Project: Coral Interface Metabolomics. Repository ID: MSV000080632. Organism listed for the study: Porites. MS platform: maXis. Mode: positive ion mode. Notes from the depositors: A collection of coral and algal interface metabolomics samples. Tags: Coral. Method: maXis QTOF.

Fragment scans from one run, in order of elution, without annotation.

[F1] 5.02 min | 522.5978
+++ [50-100%]: 522.597. ++ [10-50%]: 129.036, 129.070, 141.068, 163.084, 177.012, 187.083, 203.039, 216.025, 226.959, 245.159, 247.058, 282.208, 286.939, 298.884, 299.159, 327.140, 329.232, 331.979, 335.047, 348.156, 357.006, 382.296, 389.187, 390.969, 433.997, 507.997, 513.442.

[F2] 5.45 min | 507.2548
+++ [50-100%]: 507.256. ++ [10-50%]: 138.927, 157.032, 160.034, 185.033, 205.141, 239.149, 262.069, 271.098, 293.155, 450.526, 470.330. + [0-10%]: 82.940, 147.069, 153.062, 217.160, 229.120, 231.171, 295.109, 302.939, 303.188, 316.920, 338.889, 346.192, 348.991, 364.402, 409.871, 478.117.

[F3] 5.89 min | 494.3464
+++ [50-100%]: 236.143. ++ [10-50%]: 134.963, 135.106, 144.095, 195.133, 217.822, 218.123, 237.144, 238.967, 270.313, 273.996, 304.818, 314.814, 327.194, 353.084, 421.315, 448.322, 454.158. + [0-10%]: 149.118, 163.109, 177.028, 189.033, 200.115, 256.916, 272.153, 316.142, 363.022, 389.250.

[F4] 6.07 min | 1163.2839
+++ [50-100%]: 242.279. ++ [10-50%]: 110.970, 243.279, 244.295, 345.198, 537.307, 718.505, 896.005, 922.001, 922.789, 922.986. + [0-10%]: 239.139, 241.037, 245.116, 293.199, 308.860, 311.055, 538.302, 540.893, 720.126, 767.201, 792.151, 810.240, 822.520, 863.875, 888.932, 910.553, 1035.196.

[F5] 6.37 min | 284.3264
+++ [50-100%]: 284.328. ++ [10-50%]: 113.081, 114.115, 118.075, 157.898, 173.206, 196.892, 279.785. + [0-10%]: 101.047, 170.091, 172.949, 211.100, 259.248.

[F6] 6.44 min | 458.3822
+++ [50-100%]: 458.380. ++ [10-50%]: 114.079, 141.997, 288.143, 419.160, 437.183. + [0-10%]: 95.034, 107.956, 111.102, 125.836, 128.939, 191.105, 196.131, 218.130, 221.070, 236.146, 237.112, 252.093, 295.040, 311.209, 317.196, 323.079, 335.170, 346.414, 347.007, 359.282, 380.746, 384.947.

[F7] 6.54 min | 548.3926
+++ [50-100%]: 236.141, 548.395. ++ [10-50%]: 147.073, 530.377. + [0-10%]: 112.125, 144.107, 145.103, 161.127, 218.136, 234.934, 236.955, 265.750, 272.993, 278.029, 279.050, 284.882, 296.866, 321.237, 363.200, 371.149, 372.157, 374.796, 407.054, 432.073, 493.111, 519.880, 531.387, 532.370.

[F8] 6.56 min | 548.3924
+++ [50-100%]: 236.144, 548.390. ++ [10-50%]: 91.041, 93.057, 101.041, 101.982, 145.095, 162.097, 179.108, 181.087, 217.037, 237.149, 248.150, 274.230, 313.010, 333.124, 339.255, 365.199, 371.165, 371.337, 372.173, 377.190, 407.171, 409.999, 530.379, 530.410, 531.387, 534.348.

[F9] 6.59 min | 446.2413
+++ [50-100%]: 446.239. + [0-10%]: 91.045, 101.043, 105.057, 111.066, 127.079, 128.858, 130.022, 130.086, 135.106, 161.090, 178.120, 198.083, 227.252, 228.125, 241.000, 262.081, 275.208, 287.131, 332.269, 364.185, 386.911, 398.838, 405.158, 410.267, 420.208, 425.159, 443.042.

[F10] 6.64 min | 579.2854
+++ [50-100%]: 301.135. ++ [10-50%]: 95.074, 189.919, 206.887, 223.132, 239.230, 240.127, 253.170, 302.142, 303.129, 353.258, 353.311, 354.265, 369.126, 370.185, 371.153, 395.283, 491.347, 516.093. + [0-10%]: 195.013, 201.013, 215.117, 228.967, 270.306, 295.160, 440.155, 446.246, 499.044.

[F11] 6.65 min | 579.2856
+++ [50-100%]: 301.136. ++ [10-50%]: 302.142, 353.259. + [0-10%]: 48.971, 94.026, 171.103, 193.055, 205.092, 205.882, 213.130, 230.991, 245.061, 257.044, 257.235, 258.243, 267.045, 280.164, 299.090, 300.201, 303.129, 303.157, 305.029, 305.232, 309.126, 331.222, 344.205, 355.182, 570.976.

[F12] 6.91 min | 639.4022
+++ [50-100%]: 639.401. ++ [10-50%]: 106.074, 139.920, 254.817, 257.104, 266.029, 270.781, 274.154, 284.097, 297.706, 302.171, 318.184, 341.215, 362.143, 364.773, 372.161, 401.176, 410.185, 453.361, 485.298, 528.487, 529.438, 547.344, 589.352, 603.938, 608.613, 621.393, 622.380.

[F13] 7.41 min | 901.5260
+++ [50-100%]: 518.487. ++ [10-50%]: 103.037, 138.062, 211.040, 247.115, 288.106, 310.992, 317.185, 339.113, 366.026, 368.039, 376.747, 384.045, 396.781, 413.206, 479.501, 491.467, 501.486, 519.029, 519.490, 520.495, 540.320, 571.495, 744.923, 761.371, 842.335, 846.494, 899.699.

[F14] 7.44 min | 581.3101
+++ [50-100%]: 581.318. ++ [10-50%]: 81.055, 164.918, 172.048, 222.103, 271.121, 272.077, 289.176, 291.201, 298.142, 299.117, 314.341, 347.959, 403.141, 451.665, 537.285, 538.278, 552.265, 555.947. + [0-10%]: 81.882, 182.121, 239.136, 319.018, 337.065, 364.819, 383.241, 481.901, 555.348.

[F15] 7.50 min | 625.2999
+++ [50-100%]: 625.304. ++ [10-50%]: 152.065, 213.040, 221.112, 285.170, 311.259, 315.771, 337.101, 349.222, 351.078, 455.710, 475.202, 479.286, 479.719, 480.245, 509.312, 550.259, 551.271, 552.274, 552.322, 565.292, 566.332, 593.286, 594.286, 610.283, 622.031, 622.443, 623.437.

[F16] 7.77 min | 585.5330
+++ [50-100%]: 304.258. ++ [10-50%]: 304.319, 305.260, 349.215. + [0-10%]: 123.105, 128.058, 133.086, 134.993, 137.019, 163.056, 169.104, 201.166, 206.899, 215.134, 222.151, 246.084, 252.052, 266.253, 281.003, 282.277, 307.165, 312.199, 337.255, 350.284, 406.177, 435.099, 548.343, 582.640.

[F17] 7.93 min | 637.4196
+++ [50-100%]: 109.091, 117.086, 240.078, 255.062, 270.039, 291.113, 296.161, 303.161, 321.163, 337.102, 348.122, 361.168, 372.809, 393.229, 399.899, 406.798, 409.223, 418.255, 451.970, 461.358, 520.415, 532.227, 534.306, 545.363, 581.388, 583.172, 588.277, 605.412.

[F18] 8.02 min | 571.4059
+++ [50-100%]: 571.409. ++ [10-50%]: 105.020, 123.019, 124.047, 176.053, 180.894, 180.914, 193.083, 195.113, 223.008, 225.876, 234.099, 256.811, 257.069, 259.030, 263.200, 291.133, 292.135, 312.771, 313.205, 332.015, 372.165, 374.315, 376.237, 450.298, 458.472, 539.377, 540.385.

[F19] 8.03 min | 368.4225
+++ [50-100%]: 368.421. ++ [10-50%]: 97.074, 109.085, 123.026, 151.999, 212.063, 324.322, 327.064, 356.153. + [0-10%]: 150.047, 153.978, 164.919, 187.102, 197.081, 223.091, 226.202, 259.123, 261.127, 262.127, 315.216, 325.330, 334.185, 342.986, 351.148, 365.104.

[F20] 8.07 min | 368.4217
+++ [50-100%]: 368.422. ++ [10-50%]: 156.080, 265.167, 268.264, 282.137, 293.240. + [0-10%]: 147.112, 179.023, 205.038, 221.878, 222.251, 223.046, 236.170, 249.156, 259.129, 281.183, 288.200, 307.224, 324.320, 328.194, 340.292, 353.218, 366.297.

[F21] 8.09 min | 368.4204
+++ [50-100%]: 368.425. ++ [10-50%]: 324.308, 360.167. + [0-10%]: 112.947, 140.070, 157.075, 162.989, 166.085, 179.078, 213.101, 221.100, 232.833, 236.169, 271.153, 287.882, 314.048, 343.954.

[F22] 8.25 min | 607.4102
+++ [50-100%]: 607.416. ++ [10-50%]: 142.111, 291.252, 324.799, 337.096, 377.236, 446.854, 503.352, 551.266. + [0-10%]: 112.884, 119.080, 144.080, 176.111, 254.817, 302.825, 312.192, 336.179, 337.122, 365.955, 425.311, 431.297, 432.933, 444.370, 445.397, 453.772, 547.361, 582.298, 604.324.

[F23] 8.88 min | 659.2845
+++ [50-100%]: 659.285. ++ [10-50%]: 109.054, 118.116, 140.053, 152.099, 178.112, 178.130, 219.089, 233.061, 297.120, 309.175, 362.196, 451.231, 467.205, 491.365, 519.255, 527.229, 528.213, 534.504, 542.236, 585.411, 606.246, 614.138, 627.254, 627.486, 628.268, 629.260, 630.262.

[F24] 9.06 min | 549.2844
+++ [50-100%]: 549.289. ++ [10-50%]: 157.096, 195.108, 281.717, 301.132, 435.250, 447.205, 515.253, 520.241, 521.292, 522.285, 547.268. + [0-10%]: 105.061, 123.108, 125.083, 141.115, 145.897, 164.032, 174.968, 186.947, 189.161, 223.079, 268.261, 379.358, 448.218, 463.273, 474.192, 477.153.

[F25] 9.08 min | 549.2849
+++ [50-100%]: 549.287. ++ [10-50%]: 436.256, 447.214, 521.291, 547.268. + [0-10%]: 76.918, 117.058, 121.089, 124.027, 159.104, 161.122, 231.107, 237.093, 255.059, 363.313, 401.220, 421.270, 422.025, 435.246, 437.241, 461.233, 464.257, 482.368, 517.235, 517.252, 520.245, 521.154, 521.342.

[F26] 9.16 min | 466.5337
+++ [50-100%]: 466.531. + [0-10%]: 75.874, 80.935, 89.045, 100.937, 109.091, 112.990, 133.096, 149.084, 168.033, 189.153, 214.249, 216.007, 245.069, 252.102, 255.056, 282.164, 296.151, 311.226, 312.887, 321.266, 329.181, 339.823, 375.331, 387.674, 432.226, 437.187, 464.296.

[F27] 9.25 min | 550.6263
+++ [50-100%]: 550.628. ++ [10-50%]: 122.035, 135.997, 151.994, 162.997, 167.032, 184.885, 211.042, 217.186, 221.029, 229.144, 233.018, 239.145, 254.814, 297.103, 298.343, 313.017, 317.107, 324.180, 337.087, 375.169, 377.059, 383.388, 409.046, 416.980, 487.372, 503.316, 519.359.

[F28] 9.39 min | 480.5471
+++ [50-100%]: 480.551. ++ [10-50%]: 80.940, 111.035, 148.989, 154.151, 156.958, 159.029, 176.125, 184.876, 203.073, 205.072, 208.268, 219.050, 254.053, 277.147, 282.277, 283.177, 285.866, 293.182, 337.100, 338.110, 346.806, 383.221, 427.416, 467.763, 470.872, 478.368. + [0-10%]: 179.052.

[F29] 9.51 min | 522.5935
+++ [50-100%]: 522.596. ++ [10-50%]: 104.994, 126.018, 137.084, 163.017, 201.112, 208.104, 254.982, 261.136, 263.089, 270.314, 272.011, 299.340, 309.136, 327.265, 329.834, 338.921, 342.992, 414.361, 423.311, 425.343, 461.374, 477.334, 480.510, 520.351. + [0-10%]: 269.222, 303.309, 498.231.

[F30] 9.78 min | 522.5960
+++ [50-100%]: 522.594. ++ [10-50%]: 142.929, 153.054, 156.122, 337.098, 368.274, 520.577. + [0-10%]: 95.072, 95.086, 97.050, 111.104, 140.895, 197.226, 217.080, 243.171, 262.059, 276.036, 285.117, 286.888, 298.349, 308.252, 322.257, 363.211, 403.253, 431.362, 480.499, 505.298, 505.374.

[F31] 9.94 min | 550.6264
+++ [50-100%]: 550.627. ++ [10-50%]: 435.257. + [0-10%]: 111.100, 142.866, 173.085, 179.111, 186.986, 213.912, 216.923, 223.082, 250.165, 256.815, 270.104, 271.115, 288.136, 295.109, 296.247, 296.357, 299.049, 309.121, 335.145, 337.095, 364.933, 367.147, 438.223, 516.546, 523.363, 548.334.

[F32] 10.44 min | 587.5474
+++ [50-100%]: 587.542. ++ [10-50%]: 102.046, 110.963, 135.099, 136.080, 138.091, 138.894, 158.002, 161.015, 167.057, 175.023, 183.107, 219.085, 231.049, 239.012, 255.109, 272.162, 272.785, 273.189, 299.110, 307.174, 313.041, 343.220, 411.150, 517.316, 537.194, 551.251, 585.429.

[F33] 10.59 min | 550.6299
+++ [50-100%]: 550.627. ++ [10-50%]: 137.052, 211.046, 271.237. + [0-10%]: 65.092, 142.928, 168.031, 179.880, 195.997, 231.047, 257.076, 264.841, 267.110, 297.257, 301.809, 313.120, 317.210, 318.092, 352.965, 359.896, 365.135, 377.225, 379.882, 391.143, 431.227, 461.256, 493.253, 548.343.

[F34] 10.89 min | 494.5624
+++ [50-100%]: 494.562. ++ [10-50%]: 134.995, 162.039, 166.082, 190.053, 207.090, 218.095, 233.011, 269.114, 291.153, 293.222, 302.890, 309.118, 363.176, 370.731, 375.103, 433.221, 434.219, 463.297. + [0-10%]: 103.996, 153.056, 176.053, 196.849, 198.025, 233.904, 254.817, 313.946, 492.302.

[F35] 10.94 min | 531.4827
+++ [50-100%]: 531.488. ++ [10-50%]: 96.913, 106.948, 112.076, 124.075, 142.932, 148.926, 169.081, 183.059, 198.857, 205.181, 227.123, 233.018, 269.085, 271.114, 277.998, 284.972, 306.162, 308.315, 345.205, 346.051, 359.217, 428.366, 472.344, 513.347, 515.619, 521.463, 529.442.

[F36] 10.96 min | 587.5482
+++ [50-100%]: 587.549. ++ [10-50%]: 76.004, 109.089, 130.145, 175.027, 178.003, 181.082, 190.004, 198.857, 207.196, 211.086, 216.917, 223.100, 227.174, 227.204, 265.164, 268.987, 279.050, 284.855, 305.171, 313.200, 314.750, 329.163, 355.032, 356.018, 357.181, 401.231, 425.302.

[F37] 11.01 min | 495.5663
+++ [50-100%]: 495.563. ++ [10-50%]: 82.926, 90.965, 107.956, 126.966, 133.080, 151.117, 161.122, 180.099, 184.882, 189.998, 197.075, 200.067, 205.109, 225.058, 234.027, 243.084, 247.127, 252.876, 268.997, 270.314, 327.139, 329.076, 336.095, 414.410, 435.185, 470.997, 493.543.

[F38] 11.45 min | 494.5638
+++ [50-100%]: 494.565. ++ [10-50%]: 96.911, 107.956, 147.002, 168.033, 176.064, 191.069, 198.857, 204.040, 206.886, 209.077, 211.045, 211.083, 233.020, 242.920, 254.044, 265.094, 268.294, 270.310, 287.846, 289.098, 294.907, 321.034, 325.154, 375.197, 419.151, 421.229, 464.296.

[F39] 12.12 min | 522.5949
+++ [50-100%]: 522.597. ++ [10-50%]: 80.931, 98.906, 162.041, 163.030, 167.047, 198.955, 205.075, 210.921, 216.915, 223.872, 270.312, 271.127, 275.109, 277.876, 289.176, 303.043, 313.179, 319.138, 341.011, 368.160, 399.362, 429.490, 456.494, 519.490. + [0-10%]: 146.999, 233.024, 318.826.

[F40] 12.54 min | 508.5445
+++ [50-100%]: 508.541. ++ [10-50%]: 103.993, 256.258, 284.288. + [0-10%]: 101.043, 116.098, 123.034, 138.899, 141.152, 147.006, 149.122, 162.989, 163.063, 186.019, 206.885, 222.948, 229.999, 251.127, 270.301, 287.178, 298.313, 305.074, 337.101, 345.149, 351.173, 365.122, 366.168, 391.094.

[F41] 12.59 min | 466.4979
+++ [50-100%]: 466.491. ++ [10-50%]: 87.964, 108.925, 134.008, 141.082, 145.012, 165.039, 186.176, 192.103, 193.046, 208.882, 214.258, 215.201, 216.918, 228.226, 230.902, 237.779, 242.243, 243.258, 249.141, 254.824, 261.069, 270.273, 277.062, 327.920, 337.197, 338.176, 373.239.

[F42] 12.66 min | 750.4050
+++ [50-100%]: 709.383. ++ [10-50%]: 510.557, 710.388, 711.386, 712.382. + [0-10%]: 97.050, 141.084, 166.083, 191.011, 198.855, 208.893, 285.839, 289.940, 302.887, 324.344, 372.747, 374.728, 377.232, 384.771, 434.684, 443.046, 464.985, 488.728, 600.489, 690.682, 693.367, 711.528, 717.061.

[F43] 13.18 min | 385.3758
+++ [50-100%]: 324.324. ++ [10-50%]: 203.101, 256.119, 273.295, 302.133, 321.885, 325.328, 326.312, 383.208. + [0-10%]: 109.091, 125.038, 134.990, 160.083, 189.057, 189.155, 210.139, 237.108, 245.099, 250.120, 284.137, 292.086, 296.106, 304.123, 324.172, 331.185, 340.148, 355.159, 367.153.
